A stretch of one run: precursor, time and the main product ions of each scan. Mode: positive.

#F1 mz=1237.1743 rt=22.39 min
m=1013.1094 i=6
m=1027.1615 i=19
m=1100.2396 i=11
m=1101.1582 i=56
m=1113.6838 i=5
m=1115.1342 i=67
m=1130.1229 i=11
m=1131.2808 i=54
m=1188.4202 i=13
m=1189.2491 i=100
m=1203.1199 i=67
m=1203.9225 i=5
m=1205.2181 i=16
m=1221.2040 i=35

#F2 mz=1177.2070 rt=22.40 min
m=535.0632 i=16
m=953.1293 i=23
m=967.1566 i=14
m=1040.1976 i=20
m=1041.1593 i=50
m=1055.2394 i=46
m=1071.4078 i=19
m=1090.0576 i=28
m=1128.1481 i=20
m=1129.2076 i=97
m=1143.1895 i=62
m=1145.0148 i=64
m=1160.3217 i=59
m=1161.2616 i=100

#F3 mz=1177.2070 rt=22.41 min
m=758.0959 i=15
m=952.2121 i=16
m=966.3495 i=33
m=1039.1526 i=42
m=1040.1353 i=38
m=1053.4502 i=24
m=1054.3134 i=42
m=1089.2112 i=27
m=1127.5741 i=65
m=1128.3231 i=77
m=1142.3391 i=100
m=1144.1184 i=30
m=1159.5935 i=61
m=1160.3258 i=87

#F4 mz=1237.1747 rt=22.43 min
m=966.2144 i=6
m=1025.7725 i=20
m=1099.1302 i=5
m=1100.1232 i=53
m=1113.2539 i=11
m=1114.1652 i=49
m=1129.4937 i=16
m=1130.1422 i=59
m=1187.0800 i=10
m=1188.1340 i=100
m=1202.0353 i=64
m=1203.0914 i=11
m=1204.1287 i=21
m=1219.9943 i=40

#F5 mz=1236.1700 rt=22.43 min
m=1011.1505 i=7
m=1025.1920 i=17
m=1099.0967 i=53
m=1113.1227 i=60
m=1128.5883 i=10
m=1129.1945 i=64
m=1187.1534 i=100
m=1201.1466 i=49
m=1202.3715 i=5
m=1203.3002 i=17
m=1218.6143 i=12
m=1219.2994 i=19

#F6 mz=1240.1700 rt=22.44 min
m=1029.2302 i=10
m=1103.1687 i=54
m=1116.3450 i=10
m=1117.2222 i=54
m=1131.2458 i=10
m=1132.3605 i=25
m=1133.2115 i=56
m=1190.4116 i=22
m=1191.2025 i=100
m=1204.5696 i=11
m=1205.2621 i=42
m=1207.3225 i=19
m=1222.7109 i=11
m=1223.4543 i=29

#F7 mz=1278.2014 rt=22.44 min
m=812.8127 i=16
m=833.9491 i=21
m=887.6162 i=42
m=1028.3007 i=16
m=1103.2762 i=61
m=1116.5609 i=16
m=1189.1941 i=33
m=1190.1978 i=36
m=1191.2621 i=100
m=1208.2637 i=23
m=1219.4418 i=27
m=1248.8264 i=23
m=1252.8258 i=24
m=1263.4807 i=17

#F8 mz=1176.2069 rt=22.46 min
m=743.1385 i=4
m=831.3026 i=4
m=877.2180 i=7
m=951.1049 i=19
m=965.1912 i=24
m=1038.6656 i=7
m=1039.3291 i=58
m=1053.2722 i=39
m=1069.2051 i=12
m=1127.2140 i=100
m=1141.3418 i=8
m=1143.2496 i=26
m=1158.0465 i=11
m=1159.2206 i=47

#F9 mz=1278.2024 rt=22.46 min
m=795.7664 i=13
m=834.2079 i=13
m=880.1102 i=15
m=1005.7113 i=16
m=1028.2791 i=13
m=1101.1956 i=12
m=1102.2013 i=23
m=1116.5261 i=14
m=1152.0446 i=17
m=1188.9387 i=27
m=1190.2776 i=100
m=1201.2664 i=14
m=1202.3076 i=18
m=1262.3694 i=16

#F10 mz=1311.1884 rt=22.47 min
m=844.9614 i=12
m=865.1879 i=11
m=1027.0597 i=15
m=1096.5360 i=14
m=1188.2019 i=11
m=1189.1560 i=97
m=1205.1410 i=73
m=1206.3202 i=10
m=1207.4148 i=12
m=1263.1390 i=14
m=1277.2511 i=100
m=1279.4830 i=11
m=1294.7070 i=23
m=1295.4681 i=15

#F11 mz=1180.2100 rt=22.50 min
m=878.8817 i=7
m=955.0652 i=12
m=969.1369 i=7
m=1041.4355 i=9
m=1042.1455 i=18
m=1043.2036 i=42
m=1057.2285 i=28
m=1073.1898 i=12
m=1129.8665 i=9
m=1131.1891 i=100
m=1145.4309 i=8
m=1146.4305 i=13
m=1147.2842 i=32
m=1163.0529 i=31

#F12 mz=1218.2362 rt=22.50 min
m=777.7706 i=38
m=1057.2902 i=35
m=1087.7217 i=40
m=1099.4481 i=35
m=1101.4203 i=48
m=1113.3723 i=52
m=1114.4489 i=66
m=1131.1859 i=100
m=1147.1036 i=39
m=1158.1381 i=39
m=1158.7448 i=74
m=1160.8257 i=88
m=1182.7289 i=53
m=1187.1488 i=43

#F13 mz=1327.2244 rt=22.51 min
m=1027.0897 i=9
m=1101.0377 i=39
m=1115.1398 i=37
m=1175.1208 i=8
m=1188.1478 i=15
m=1189.1177 i=100
m=1203.2428 i=33
m=1204.1714 i=7
m=1205.1338 i=23
m=1221.0564 i=42
m=1276.4154 i=8
m=1277.2816 i=59
m=1292.6115 i=13
m=1293.2480 i=28

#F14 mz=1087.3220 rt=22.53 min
m=281.1646 i=16
m=341.1883 i=18
m=355.0686 i=60
m=356.0885 i=43
m=371.2347 i=17
m=429.0690 i=33
m=430.1592 i=36
m=431.1972 i=32
m=503.2258 i=30
m=504.2050 i=17
m=505.1572 i=23
m=1037.9324 i=16
m=1039.1790 i=100
m=1053.5103 i=37

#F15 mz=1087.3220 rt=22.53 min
m=267.0634 i=12
m=281.1316 i=19
m=355.1376 i=100
m=356.0803 i=45
m=429.1806 i=42
m=430.1861 i=29
m=445.1162 i=18
m=503.1570 i=39
m=504.2156 i=34
m=578.1232 i=16
m=1022.1795 i=12
m=1037.4750 i=30
m=1038.3607 i=89
m=1052.4817 i=26

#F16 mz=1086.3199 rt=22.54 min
m=267.1616 i=12
m=281.0684 i=25
m=341.0418 i=15
m=355.1326 i=100
m=371.1730 i=19
m=429.1370 i=64
m=445.2362 i=19
m=503.1492 i=59
m=577.1423 i=17
m=1035.7240 i=11
m=1036.7849 i=24
m=1037.4465 i=67
m=1051.5544 i=31
m=1070.3181 i=16

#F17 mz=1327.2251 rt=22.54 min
m=1025.9641 i=16
m=1100.1573 i=45
m=1114.2787 i=65
m=1187.2998 i=29
m=1188.2748 i=100
m=1201.4993 i=25
m=1202.3907 i=34
m=1204.1575 i=26
m=1219.1810 i=16
m=1220.2162 i=56
m=1221.0319 i=14
m=1276.2167 i=87
m=1291.7548 i=29
m=1292.3678 i=27

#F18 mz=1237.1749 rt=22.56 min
m=1014.1704 i=7
m=1028.2079 i=19
m=1101.1865 i=13
m=1102.2720 i=71
m=1114.9183 i=11
m=1116.3108 i=50
m=1132.1707 i=18
m=1189.5334 i=26
m=1190.2294 i=100
m=1204.2222 i=45
m=1205.1145 i=5
m=1206.2633 i=26
m=1220.9199 i=8
m=1222.2925 i=65

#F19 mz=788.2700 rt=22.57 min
m=184.0914 i=66
m=207.0574 i=8
m=223.0842 i=4
m=237.1031 i=100
m=311.1115 i=13
m=355.1729 i=7
m=371.1377 i=10
m=385.1484 i=6
m=429.0949 i=4
m=445.1249 i=7
m=459.1573 i=6
m=533.2416 i=3
m=607.2975 i=5
m=769.8358 i=4

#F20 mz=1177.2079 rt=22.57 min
m=879.1205 i=5
m=951.9979 i=5
m=953.0859 i=13
m=967.0410 i=17
m=1040.0670 i=13
m=1041.1791 i=45
m=1055.1324 i=33
m=1129.1641 i=59
m=1130.0184 i=5
m=1142.1951 i=19
m=1143.2054 i=100
m=1145.2500 i=13
m=1160.1907 i=5
m=1161.3187 i=24

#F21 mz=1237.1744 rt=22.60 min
m=1013.1451 i=13
m=1027.0187 i=19
m=1100.1682 i=5
m=1101.1082 i=52
m=1114.6664 i=13
m=1115.3248 i=27
m=1117.2849 i=6
m=1131.2371 i=8
m=1189.1865 i=100
m=1202.6179 i=6
m=1203.3601 i=33
m=1205.2494 i=26
m=1219.9622 i=6
m=1221.1780 i=67

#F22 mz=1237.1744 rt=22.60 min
m=1011.9081 i=11
m=1026.2057 i=22
m=1099.1615 i=19
m=1100.1018 i=79
m=1113.3815 i=9
m=1114.1139 i=55
m=1129.4485 i=7
m=1130.2208 i=13
m=1188.1183 i=100
m=1201.7240 i=21
m=1202.3450 i=50
m=1204.1256 i=48
m=1220.0758 i=76
m=1220.7427 i=7

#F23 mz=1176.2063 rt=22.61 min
m=877.1694 i=5
m=878.2203 i=6
m=951.0874 i=5
m=952.0805 i=12
m=966.1464 i=13
m=1040.0343 i=41
m=1054.1398 i=32
m=1089.1511 i=7
m=1128.3218 i=36
m=1140.8356 i=6
m=1142.1915 i=100
m=1144.0923 i=16
m=1159.6329 i=8
m=1160.4640 i=15

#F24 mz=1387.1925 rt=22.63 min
m=1161.1194 i=25
m=1175.1910 i=18
m=1191.3032 i=14
m=1249.0364 i=93
m=1249.6722 i=8
m=1263.2109 i=12
m=1264.4279 i=7
m=1265.1827 i=17
m=1280.6274 i=6
m=1281.3730 i=6
m=1336.0100 i=5
m=1337.1890 i=100
m=1352.5529 i=10
m=1353.3447 i=26

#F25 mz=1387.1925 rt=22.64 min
m=1146.1958 i=7
m=1160.2020 i=27
m=1174.2197 i=27
m=1190.1631 i=27
m=1247.3269 i=15
m=1248.1803 i=100
m=1261.6427 i=9
m=1262.3611 i=21
m=1263.3141 i=9
m=1264.1207 i=24
m=1280.0975 i=17
m=1335.5254 i=34
m=1336.3322 i=89
m=1352.1401 i=52

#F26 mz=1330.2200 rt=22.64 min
m=1015.0699 i=19
m=1103.1417 i=17
m=1116.2987 i=13
m=1117.2351 i=38
m=1177.1393 i=17
m=1189.3855 i=13
m=1190.2814 i=14
m=1191.1311 i=69
m=1204.6130 i=17
m=1205.2303 i=27
m=1207.2311 i=29
m=1223.2686 i=14
m=1279.1074 i=100
m=1295.2074 i=26

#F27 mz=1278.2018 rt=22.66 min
m=596.3525 i=16
m=824.8603 i=15
m=848.9335 i=18
m=940.9025 i=18
m=1028.2881 i=16
m=1057.1180 i=22
m=1091.6636 i=21
m=1102.3634 i=29
m=1103.2737 i=16
m=1117.3040 i=51
m=1179.1573 i=16
m=1191.1044 i=100
m=1216.3995 i=15
m=1263.8966 i=18

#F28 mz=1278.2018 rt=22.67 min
m=669.0646 i=16
m=786.7927 i=14
m=817.1273 i=16
m=1027.2610 i=14
m=1102.2581 i=55
m=1188.1007 i=25
m=1189.0905 i=18
m=1190.2734 i=100
m=1192.7832 i=25
m=1218.2833 i=26
m=1246.4475 i=32
m=1260.0542 i=63
m=1261.1788 i=42
m=1278.2130 i=71

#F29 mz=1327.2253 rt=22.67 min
m=1101.1088 i=13
m=1102.1506 i=19
m=1116.2104 i=40
m=1176.2428 i=22
m=1189.0076 i=27
m=1190.0728 i=87
m=1204.2190 i=32
m=1206.2648 i=17
m=1221.2970 i=26
m=1222.3615 i=35
m=1264.1885 i=15
m=1277.5991 i=40
m=1278.3499 i=100
m=1294.1550 i=45

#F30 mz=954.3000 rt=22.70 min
m=163.0604 i=4
m=223.0640 i=6
m=237.0794 i=100
m=238.0802 i=24
m=239.0760 i=18
m=311.0985 i=5

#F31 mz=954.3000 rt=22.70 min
m=237.0672 i=12
m=238.0757 i=4
m=683.3011 i=5
m=904.5208 i=25
m=905.3745 i=100

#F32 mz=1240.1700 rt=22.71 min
m=967.5343 i=11
m=1027.0546 i=12
m=1029.4678 i=12
m=1043.1536 i=11
m=1102.6525 i=19
m=1103.3219 i=47
m=1116.3840 i=26
m=1117.2583 i=16
m=1181.0615 i=11
m=1191.2220 i=100
m=1204.8442 i=11
m=1207.3552 i=88
m=1222.0763 i=12
m=1223.2947 i=73

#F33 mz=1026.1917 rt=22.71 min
m=149.0449 i=76
m=221.0843 i=43
m=225.0430 i=18
m=281.0511 i=17
m=299.0616 i=14
m=400.9842 i=26
m=460.9520 i=38
m=534.9705 i=34
m=594.9364 i=50
m=608.9913 i=14
m=654.9030 i=28
m=668.9547 i=19
m=728.9229 i=100
m=742.9738 i=24

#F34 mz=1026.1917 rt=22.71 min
m=831.1525 i=3
m=905.1519 i=30
m=993.2155 i=100
m=1009.1362 i=13

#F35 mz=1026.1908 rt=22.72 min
m=149.0449 i=79
m=221.0843 i=59
m=225.0439 i=25
m=281.0503 i=22
m=400.9865 i=23
m=534.9696 i=23
m=536.9692 i=24
m=596.9362 i=28
m=656.8956 i=22
m=670.9560 i=24
m=728.9240 i=21
m=729.9271 i=29
m=730.9207 i=100
m=744.9738 i=19

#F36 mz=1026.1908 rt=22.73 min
m=833.0801 i=3
m=906.3015 i=7
m=907.1320 i=29
m=995.0983 i=100
m=1010.4152 i=3
m=1011.2529 i=11

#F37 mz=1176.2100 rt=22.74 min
m=877.1210 i=4
m=951.1035 i=11
m=965.1035 i=15
m=1039.1006 i=45
m=1053.1025 i=24
m=1127.1667 i=46
m=1141.1670 i=100
m=1142.6979 i=4
m=1143.3505 i=10
m=1159.0854 i=31

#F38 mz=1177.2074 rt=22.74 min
m=953.1249 i=6
m=954.1719 i=11
m=967.1168 i=6
m=968.1390 i=17
m=1041.3949 i=15
m=1042.1986 i=43
m=1055.3058 i=11
m=1056.2482 i=25
m=1129.4684 i=10
m=1130.1812 i=53
m=1143.6267 i=25
m=1144.2468 i=100
m=1146.2166 i=12
m=1162.3334 i=35

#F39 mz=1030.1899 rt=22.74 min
m=908.2043 i=6
m=909.0948 i=21
m=997.0848 i=100
m=1013.1116 i=18

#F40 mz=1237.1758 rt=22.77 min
m=439.2552 i=20
m=808.6635 i=10
m=873.7228 i=11
m=972.3837 i=19
m=1015.9703 i=16
m=1101.1351 i=57
m=1115.2219 i=43
m=1189.2122 i=100
m=1202.9231 i=28
m=1203.6510 i=18
m=1204.8285 i=53
m=1205.8654 i=52
m=1221.2943 i=63
m=1228.5592 i=39

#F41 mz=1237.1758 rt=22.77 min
m=807.8029 i=20
m=920.2866 i=13
m=957.1550 i=14
m=1059.5393 i=13
m=1100.2013 i=27
m=1114.0842 i=59
m=1133.6031 i=19
m=1149.3440 i=15
m=1188.3347 i=100
m=1202.3555 i=29
m=1203.2264 i=18
m=1204.2341 i=56
m=1205.6986 i=22
m=1220.1527 i=81

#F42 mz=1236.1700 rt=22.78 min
m=865.9376 i=12
m=895.5765 i=16
m=955.0917 i=10
m=1010.9393 i=15
m=1025.0139 i=19
m=1097.1227 i=13
m=1099.0338 i=69
m=1113.1139 i=72
m=1129.1608 i=28
m=1187.0687 i=100
m=1201.2439 i=26
m=1203.0928 i=76
m=1219.3245 i=54
m=1220.4325 i=25

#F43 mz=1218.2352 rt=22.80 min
m=760.2570 i=23
m=789.6205 i=21
m=813.3989 i=29
m=820.0284 i=42
m=854.7847 i=34
m=874.7888 i=25
m=964.7874 i=34
m=972.6849 i=23
m=1099.3069 i=48
m=1115.3052 i=39
m=1116.1880 i=25
m=1120.1406 i=32
m=1131.1990 i=100
m=1210.2404 i=34

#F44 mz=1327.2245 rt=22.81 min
m=1026.7345 i=11
m=1100.1350 i=9
m=1101.1691 i=30
m=1114.1987 i=10
m=1115.2250 i=50
m=1130.9205 i=11
m=1188.2268 i=20
m=1189.1277 i=86
m=1203.1096 i=21
m=1205.1177 i=23
m=1221.1744 i=17
m=1276.1979 i=18
m=1277.1774 i=100
m=1293.2506 i=43

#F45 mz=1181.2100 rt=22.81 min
m=955.1955 i=7
m=956.1421 i=8
m=969.2710 i=11
m=970.2869 i=12
m=1042.3494 i=10
m=1043.2778 i=16
m=1044.2109 i=49
m=1058.3013 i=18
m=1074.2950 i=9
m=1131.2390 i=11
m=1132.2560 i=62
m=1146.1899 i=100
m=1148.3104 i=15
m=1164.4211 i=29

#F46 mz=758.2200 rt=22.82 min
m=147.0658 i=11
m=149.0450 i=69
m=221.0847 i=52
m=225.0433 i=34
m=239.0953 i=18
m=281.0515 i=100
m=285.0099 i=16
m=299.0621 i=87
m=341.0181 i=69
m=344.9769 i=19
m=355.0705 i=50
m=359.0290 i=67
m=415.0373 i=64
m=429.0890 i=20

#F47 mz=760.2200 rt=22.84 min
m=149.0449 i=100
m=221.0845 i=62
m=225.0432 i=41
m=281.0513 i=98
m=282.0517 i=39
m=283.0485 i=45
m=299.0619 i=89
m=301.0592 i=40
m=341.0178 i=54
m=343.0158 i=42
m=355.0702 i=39
m=359.0289 i=52
m=361.0264 i=41
m=417.0352 i=47

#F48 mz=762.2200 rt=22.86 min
m=149.0448 i=100
m=151.0416 i=30
m=221.0843 i=48
m=225.0428 i=32
m=281.0510 i=60
m=282.0512 i=36
m=283.0485 i=76
m=299.0615 i=54
m=300.0620 i=45
m=301.0588 i=66
m=343.0154 i=53
m=357.0674 i=35
m=361.0262 i=57
m=417.0348 i=50

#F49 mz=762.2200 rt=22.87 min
m=281.0679 i=71
m=282.0925 i=58
m=283.0654 i=92
m=284.1088 i=34
m=301.0549 i=28
m=343.0036 i=21
m=430.1262 i=20
m=431.1207 i=60
m=432.1466 i=33
m=433.1371 i=34
m=504.2010 i=32
m=505.1454 i=97
m=506.1808 i=74
m=507.1002 i=100

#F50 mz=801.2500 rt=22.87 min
m=184.0780 i=100
m=185.0612 i=12
m=782.7825 i=21
m=783.7892 i=5

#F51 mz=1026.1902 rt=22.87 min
m=818.1755 i=5
m=832.2759 i=3
m=905.2324 i=7
m=906.2910 i=35
m=993.6381 i=23
m=994.3161 i=100
m=1009.5589 i=5
m=1010.2726 i=18

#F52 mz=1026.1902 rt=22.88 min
m=147.0657 i=18
m=149.0448 i=74
m=221.0846 i=42
m=239.0950 i=20
m=281.0518 i=16
m=400.9825 i=22
m=460.9500 i=34
m=534.9700 i=41
m=594.9364 i=60
m=608.9865 i=16
m=654.9034 i=27
m=668.9530 i=17
m=728.9227 i=100
m=742.9738 i=26

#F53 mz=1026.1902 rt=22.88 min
m=831.2192 i=4
m=905.1373 i=33
m=993.2297 i=100
m=1008.5385 i=4
m=1009.2590 i=15

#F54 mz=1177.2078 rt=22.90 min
m=952.1943 i=10
m=965.2831 i=5
m=966.2162 i=18
m=1039.2211 i=6
m=1040.2839 i=42
m=1053.6213 i=5
m=1054.2494 i=12
m=1070.1649 i=16
m=1128.1667 i=42
m=1140.9556 i=4
m=1142.2113 i=100
m=1143.0597 i=4
m=1144.2710 i=10
m=1160.2798 i=11

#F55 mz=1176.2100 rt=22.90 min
m=877.0225 i=5
m=905.3732 i=4
m=951.2821 i=8
m=965.2211 i=21
m=1039.1207 i=50
m=1053.1235 i=17
m=1069.3290 i=12
m=1126.6754 i=8
m=1127.2970 i=40
m=1139.9423 i=4
m=1141.1643 i=100
m=1142.7834 i=7
m=1143.5035 i=3
m=1159.2227 i=8

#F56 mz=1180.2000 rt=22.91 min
m=954.1985 i=4
m=955.0396 i=9
m=968.2684 i=5
m=969.2290 i=11
m=1042.1155 i=17
m=1043.0773 i=37
m=1057.2739 i=12
m=1073.2131 i=10
m=1130.3364 i=5
m=1131.2072 i=40
m=1144.0123 i=11
m=1145.1890 i=100
m=1147.0825 i=14
m=1163.0817 i=11

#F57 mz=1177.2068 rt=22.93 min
m=790.0481 i=5
m=953.2015 i=8
m=954.1614 i=9
m=967.1805 i=5
m=968.0544 i=5
m=1041.3942 i=17
m=1042.2103 i=38
m=1072.3365 i=11
m=1129.3826 i=13
m=1130.2378 i=46
m=1143.1124 i=5
m=1144.2732 i=100
m=1146.1063 i=11
m=1162.4183 i=6

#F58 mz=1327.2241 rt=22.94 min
m=1098.9749 i=17
m=1100.1191 i=65
m=1113.2499 i=12
m=1114.0924 i=33
m=1130.4095 i=11
m=1187.0336 i=13
m=1188.0865 i=100
m=1202.2723 i=19
m=1203.4451 i=13
m=1204.2654 i=31
m=1219.1396 i=11
m=1220.2268 i=53
m=1276.0120 i=77
m=1292.1016 i=34

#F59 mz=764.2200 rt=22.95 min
m=281.0734 i=36
m=282.0497 i=35
m=283.0491 i=93
m=284.0434 i=55
m=285.0275 i=44
m=431.1172 i=36
m=432.1382 i=43
m=433.0984 i=51
m=434.0776 i=22
m=505.1640 i=37
m=506.1344 i=67
m=507.1525 i=100
m=508.1366 i=70
m=509.1194 i=48

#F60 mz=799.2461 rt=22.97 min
m=184.0612 i=100
m=657.7566 i=11
m=658.7092 i=7
m=781.8220 i=15

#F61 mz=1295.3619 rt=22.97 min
m=281.1790 i=7
m=341.1036 i=22
m=342.9415 i=7
m=355.1517 i=23
m=356.1318 i=16
m=429.1144 i=20
m=430.2087 i=8
m=431.1476 i=13
m=504.2144 i=7
m=505.1984 i=14
m=645.6807 i=7
m=1173.2357 i=11
m=1260.2085 i=16
m=1261.2075 i=100

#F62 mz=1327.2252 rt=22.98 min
m=1028.0182 i=14
m=1101.1567 i=23
m=1102.2034 i=38
m=1115.3451 i=16
m=1116.2543 i=34
m=1189.2827 i=23
m=1190.2034 i=100
m=1204.2924 i=26
m=1206.3289 i=14
m=1221.0419 i=18
m=1222.1285 i=42
m=1277.4176 i=22
m=1278.3362 i=94
m=1294.0649 i=38

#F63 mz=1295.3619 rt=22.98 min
m=281.0944 i=8
m=295.2595 i=7
m=325.1103 i=16
m=341.1019 i=11
m=355.0556 i=51
m=356.0705 i=8
m=429.1664 i=21
m=430.1147 i=12
m=444.9714 i=9
m=446.0355 i=8
m=503.0348 i=10
m=807.4141 i=7
m=812.3553 i=10
m=1260.2739 i=100

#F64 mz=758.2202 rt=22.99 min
m=147.0656 i=11
m=149.0448 i=68
m=221.0845 i=47
m=225.0431 i=33
m=239.0954 i=19
m=281.0512 i=100
m=285.0096 i=14
m=299.0619 i=86
m=341.0178 i=62
m=344.9765 i=18
m=355.0703 i=45
m=359.0288 i=60
m=415.0370 i=58
m=429.0885 i=17

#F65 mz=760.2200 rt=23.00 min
m=149.0449 i=98
m=221.0845 i=52
m=225.0434 i=40
m=281.0514 i=100
m=283.0485 i=42
m=299.0621 i=79
m=301.0590 i=38
m=341.0178 i=53
m=343.0157 i=42
m=355.0706 i=32
m=359.0284 i=47
m=361.0262 i=41
m=415.0361 i=35
m=417.0346 i=46

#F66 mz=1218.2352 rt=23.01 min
m=503.5060 i=25
m=683.1060 i=32
m=771.5658 i=18
m=781.5880 i=29
m=832.6834 i=23
m=852.9308 i=23
m=1103.7975 i=28
m=1131.2200 i=100
m=1133.7720 i=23
m=1136.8533 i=34
m=1159.7788 i=30
m=1173.0629 i=19
m=1174.8459 i=35
m=1201.6732 i=27

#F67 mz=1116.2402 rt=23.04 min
m=817.0399 i=7
m=831.1845 i=4
m=891.1572 i=6
m=905.0621 i=27
m=979.1443 i=15
m=993.1099 i=100
m=1009.1179 i=63
m=1028.1938 i=4
m=1067.1853 i=27
m=1080.5214 i=4
m=1081.2833 i=14
m=1083.2313 i=6
m=1098.0502 i=5
m=1099.2164 i=17

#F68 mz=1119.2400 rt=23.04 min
m=907.1198 i=8
m=908.1968 i=24
m=982.2253 i=16
m=994.1721 i=9
m=995.2535 i=21
m=996.1740 i=100
m=1010.1600 i=6
m=1011.2246 i=12
m=1012.1341 i=52
m=1070.1742 i=31
m=1084.2229 i=21
m=1086.3116 i=10
m=1101.3010 i=8
m=1102.2466 i=20

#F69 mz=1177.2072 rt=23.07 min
m=893.1014 i=14
m=907.3083 i=18
m=953.0057 i=25
m=967.1458 i=15
m=1041.1432 i=66
m=1054.6863 i=31
m=1055.3434 i=17
m=1071.1545 i=58
m=1089.9399 i=14
m=1129.2900 i=64
m=1143.2487 i=60
m=1144.5208 i=14
m=1160.2036 i=28
m=1161.2147 i=100

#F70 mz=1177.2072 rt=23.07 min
m=816.9628 i=7
m=952.2175 i=7
m=965.5639 i=14
m=966.2252 i=10
m=1040.2987 i=43
m=1054.3423 i=34
m=1070.3744 i=28
m=1087.7756 i=9
m=1128.2634 i=71
m=1141.4772 i=10
m=1142.3475 i=25
m=1144.4098 i=23
m=1159.1405 i=21
m=1160.3387 i=100

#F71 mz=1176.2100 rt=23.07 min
m=743.3152 i=9
m=890.9805 i=11
m=951.1501 i=8
m=965.1757 i=21
m=1039.2146 i=49
m=1053.3132 i=34
m=1069.2725 i=22
m=1087.7258 i=8
m=1088.3302 i=15
m=1127.3055 i=65
m=1141.1597 i=61
m=1143.5249 i=9
m=1158.4423 i=21
m=1159.4569 i=100

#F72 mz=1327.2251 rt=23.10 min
m=1101.2626 i=19
m=1113.3442 i=8
m=1114.5243 i=7
m=1115.3812 i=8
m=1130.1053 i=10
m=1189.1460 i=100
m=1202.5558 i=23
m=1203.3252 i=38
m=1205.2111 i=27
m=1221.2159 i=25
m=1277.0885 i=79
m=1277.7603 i=16
m=1284.8057 i=8
m=1293.2922 i=86

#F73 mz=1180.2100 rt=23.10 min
m=370.7870 i=7
m=595.4662 i=18
m=797.2418 i=9
m=846.8219 i=8
m=968.1342 i=9
m=969.2185 i=30
m=1072.9865 i=21
m=1073.5919 i=14
m=1127.8837 i=8
m=1129.7852 i=19
m=1131.1819 i=25
m=1145.3813 i=42
m=1147.4532 i=13
m=1163.1821 i=100

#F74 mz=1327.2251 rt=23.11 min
m=1025.9109 i=14
m=1042.3759 i=15
m=1099.3136 i=19
m=1100.2489 i=32
m=1114.1942 i=32
m=1129.2155 i=12
m=1130.3195 i=22
m=1174.3284 i=12
m=1188.1396 i=100
m=1202.2504 i=39
m=1204.2147 i=14
m=1275.5432 i=40
m=1276.3892 i=72
m=1292.2378 i=41

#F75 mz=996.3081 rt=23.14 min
m=149.0441 i=49
m=256.1939 i=30
m=281.0530 i=46
m=285.0105 i=51
m=314.8077 i=29
m=341.0169 i=41
m=355.0715 i=100
m=359.0316 i=40
m=665.2641 i=29
m=729.9070 i=35
m=737.9175 i=31
m=803.1277 i=28
m=908.8377 i=38
m=942.6643 i=32

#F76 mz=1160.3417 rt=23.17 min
m=341.0888 i=22
m=355.2610 i=18
m=356.0654 i=16
m=429.0771 i=65
m=430.1987 i=30
m=539.2037 i=12
m=846.0515 i=17
m=960.8828 i=20
m=999.2198 i=19
m=1049.4698 i=15
m=1072.9629 i=16
m=1110.7325 i=19
m=1112.3588 i=100
m=1126.4615 i=41

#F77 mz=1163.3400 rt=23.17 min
m=324.9671 i=81
m=429.0640 i=100
m=430.1852 i=73
m=430.9961 i=63
m=824.9510 i=47
m=866.9598 i=52
m=969.3572 i=42
m=1040.0519 i=54
m=1074.1639 i=45
m=1077.8147 i=44
m=1125.4509 i=41
m=1127.9783 i=73
m=1130.8033 i=48
m=1141.5538 i=41

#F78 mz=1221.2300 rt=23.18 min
m=487.2809 i=16
m=824.7093 i=19
m=887.4786 i=9
m=935.3115 i=12
m=1038.8076 i=23
m=1109.1997 i=16
m=1121.7310 i=28
m=1133.2861 i=68
m=1161.0150 i=100
m=1171.4971 i=18
m=1177.5441 i=14
m=1205.2452 i=26

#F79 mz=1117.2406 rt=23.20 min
m=819.1713 i=5
m=893.1510 i=7
m=906.6050 i=7
m=907.3286 i=11
m=980.5457 i=7
m=981.2121 i=25
m=995.1282 i=26
m=1011.2615 i=10
m=1068.5526 i=10
m=1069.3676 i=38
m=1081.9426 i=6
m=1083.2404 i=100
m=1085.2211 i=11
m=1101.2667 i=20

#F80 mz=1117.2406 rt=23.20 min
m=818.0939 i=4
m=892.1346 i=9
m=905.1014 i=4
m=906.1165 i=12
m=979.1658 i=6
m=980.0952 i=29
m=994.1998 i=26
m=1010.2476 i=8
m=1067.1863 i=5
m=1068.1478 i=39
m=1082.0953 i=100
m=1083.5765 i=4
m=1084.2826 i=14
m=1100.1539 i=26

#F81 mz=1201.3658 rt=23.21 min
m=864.8123 i=30
m=948.9137 i=39
m=952.1230 i=60
m=1040.3451 i=34
m=1048.1311 i=24
m=1102.9703 i=32
m=1112.9647 i=39
m=1114.2579 i=100
m=1125.4795 i=40
m=1139.1790 i=68
m=1144.5057 i=24
m=1165.8142 i=41
m=1183.5002 i=31
m=1187.6315 i=29

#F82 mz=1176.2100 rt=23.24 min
m=568.3705 i=20
m=648.7482 i=18
m=954.2079 i=22
m=1053.6978 i=18
m=1069.0077 i=47
m=1087.1996 i=25
m=1088.2916 i=27
m=1090.8809 i=100
m=1091.9204 i=76
m=1126.2451 i=20
m=1127.1832 i=25
m=1137.2196 i=21
m=1138.9722 i=19
m=1141.3844 i=30

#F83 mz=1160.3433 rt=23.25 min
m=355.1160 i=70
m=429.1540 i=63
m=445.3814 i=45
m=647.4515 i=25
m=687.7079 i=24
m=813.1143 i=21
m=824.2502 i=34
m=864.1776 i=31
m=979.3458 i=49
m=1056.2811 i=33
m=1072.0681 i=27
m=1110.0148 i=22
m=1111.4089 i=100
m=1125.6204 i=83

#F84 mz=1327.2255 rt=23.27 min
m=879.1195 i=5
m=1027.1208 i=8
m=1100.3517 i=7
m=1101.3087 i=16
m=1115.4130 i=10
m=1189.2274 i=68
m=1203.2725 i=16
m=1204.7084 i=6
m=1205.3990 i=5
m=1221.4191 i=17
m=1277.1781 i=100
m=1277.8215 i=6
m=1292.3690 i=19
m=1293.3469 i=55

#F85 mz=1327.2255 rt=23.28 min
m=1012.1503 i=9
m=1100.1222 i=23
m=1113.6906 i=13
m=1114.3112 i=17
m=1116.2760 i=4
m=1187.3138 i=13
m=1188.2046 i=63
m=1202.0106 i=17
m=1203.1484 i=5
m=1204.2578 i=14
m=1220.3900 i=8
m=1275.6351 i=20
m=1276.3871 i=100
m=1292.1682 i=53

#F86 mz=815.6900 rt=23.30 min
m=184.0890 i=100
m=185.0702 i=24
m=186.1589 i=7
m=796.8276 i=4
m=797.8515 i=25

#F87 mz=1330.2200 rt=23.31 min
m=1103.1433 i=18
m=1117.2930 i=10
m=1189.1384 i=10
m=1190.3882 i=8
m=1191.2681 i=35
m=1205.1808 i=24
m=1207.2074 i=9
m=1222.1393 i=7
m=1223.1282 i=9
m=1241.4622 i=6
m=1278.6313 i=31
m=1279.2865 i=100
m=1294.3286 i=18
m=1295.3146 i=52

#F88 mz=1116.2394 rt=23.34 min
m=892.0719 i=7
m=906.1341 i=22
m=919.1921 i=7
m=920.1829 i=20
m=980.2101 i=15
m=993.2214 i=18
m=994.2224 i=74
m=1009.4727 i=28
m=1010.2261 i=100
m=1068.1353 i=26
m=1082.2196 i=48
m=1084.1200 i=9
m=1099.6941 i=9
m=1100.3641 i=16

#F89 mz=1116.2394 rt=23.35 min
m=817.1616 i=4
m=831.1475 i=4
m=891.1622 i=5
m=905.1610 i=25
m=919.2017 i=19
m=979.1765 i=17
m=992.0186 i=4
m=993.2325 i=65
m=1009.1979 i=100
m=1028.1549 i=7
m=1067.2050 i=23
m=1081.2964 i=35
m=1083.3755 i=7
m=1099.2169 i=17

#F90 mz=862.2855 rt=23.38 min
m=207.1020 i=7
m=237.0777 i=100
m=311.0798 i=14
m=355.0849 i=8
m=371.1229 i=11
m=385.1030 i=6
m=429.1130 i=5
m=445.0962 i=6
m=459.1440 i=6
m=533.1537 i=5
m=607.2553 i=5
m=681.2375 i=5
m=802.7278 i=19
m=803.7098 i=9

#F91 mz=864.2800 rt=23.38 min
m=223.0639 i=5
m=237.0794 i=100
m=238.0802 i=25
m=239.0760 i=20
m=311.0980 i=5

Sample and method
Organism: Homo sapiens
Acquired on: LTQ Orbitrap Velos
Preparation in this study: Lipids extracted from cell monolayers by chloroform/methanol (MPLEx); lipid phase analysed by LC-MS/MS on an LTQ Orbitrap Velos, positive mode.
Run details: extract: chloroform/methanol lipid phase (MPLEx); treatment: mock infection (no virus); time: 8 h; material: hepatocarcinoma cell line cells; method: lipidomics LC-MS/MS positive mode, LTQ Orbitrap Velos
Title: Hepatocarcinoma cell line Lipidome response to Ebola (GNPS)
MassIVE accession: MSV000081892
